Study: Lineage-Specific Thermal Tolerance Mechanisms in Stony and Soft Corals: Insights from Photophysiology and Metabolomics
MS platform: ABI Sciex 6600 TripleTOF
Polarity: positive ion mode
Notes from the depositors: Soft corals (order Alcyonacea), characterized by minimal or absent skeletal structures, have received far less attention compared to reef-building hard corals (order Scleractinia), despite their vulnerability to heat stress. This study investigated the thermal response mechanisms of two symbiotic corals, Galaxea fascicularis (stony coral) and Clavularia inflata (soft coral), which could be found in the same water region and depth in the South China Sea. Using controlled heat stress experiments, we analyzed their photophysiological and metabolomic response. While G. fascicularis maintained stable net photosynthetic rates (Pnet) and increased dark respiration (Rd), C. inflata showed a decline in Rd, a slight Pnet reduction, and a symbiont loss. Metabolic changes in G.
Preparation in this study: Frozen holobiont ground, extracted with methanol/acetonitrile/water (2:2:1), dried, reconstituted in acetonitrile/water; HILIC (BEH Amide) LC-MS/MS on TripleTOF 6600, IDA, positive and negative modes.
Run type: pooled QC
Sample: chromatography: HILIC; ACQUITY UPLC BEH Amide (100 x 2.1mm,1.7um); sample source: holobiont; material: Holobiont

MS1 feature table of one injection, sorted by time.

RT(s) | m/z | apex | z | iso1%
125 | 411.358 | 1.3e6 | - | -
125 | 225.088 | 1.2e6 | - | -
125 | 97.040 | 1.2e6 | - | -
125 | 904.593 | 1.1e6 | - | -
126 | 659.249 | 3.3e6 | - | -
126 | 949.572 | 2.4e6 | 1 | 78
126 | 444.198 | 1.8e6 | - | -
126 | 673.234 | 1.3e6 | - | -
126 | 200.118 | 1.0e6 | - | -
126 | 542.367 | 6.3e6 | 1 | 25
126 | 520.385 | 2.5e6 | - | -
126 | 512.188 | 1.5e6 | - | -
126 | 390.263 | 1.4e6 | - | -
126 | 370.295 | 1.3e6 | - | -
126 | 297.185 | 1.3e6 | - | -
126 | 162.066 | 1.2e6 | - | -
126 | 892.631 | 1.1e6 | - | -
127 | 975.587 | 2.9e6 | - | -
127 | 609.452 | 1.4e6 | - | -
127 | 304.103 | 1.3e6 | - | -
128 | 733.618 | 4.6e6 | - | -
128 | 533.198 | 4.0e6 | - | -
128 | 472.193 | 3.8e6 | 1 | 29
128 | 925.578 | 1.5e6 | - | -
128 | 547.253 | 1.4e6 | - | -
128 | 137.090 | 1.4e6 | - | -
128 | 242.248 | 1.1e6 | - | -
128 | 227.129 | 1.0e6 | - | -
128 | 776.580 | 6.1e6 | 1 | 60
128 | 948.568 | 4.0e6 | - | -
128 | 431.166 | 2.2e6 | - | -
128 | 973.572 | 2.0e6 | - | -
128 | 289.139 | 2.0e6 | - | -
128 | 645.233 | 1.6e6 | - | -
128 | 910.642 | 1.4e6 | - | -
128 | 454.182 | 1.3e6 | - | -
128 | 635.467 | 1.1e6 | - | -
128 | 977.524 | 9.9e5 | - | -
128 | 578.175 | 9.7e5 | - | -
129 | 974.582 | 4.2e6 | - | -
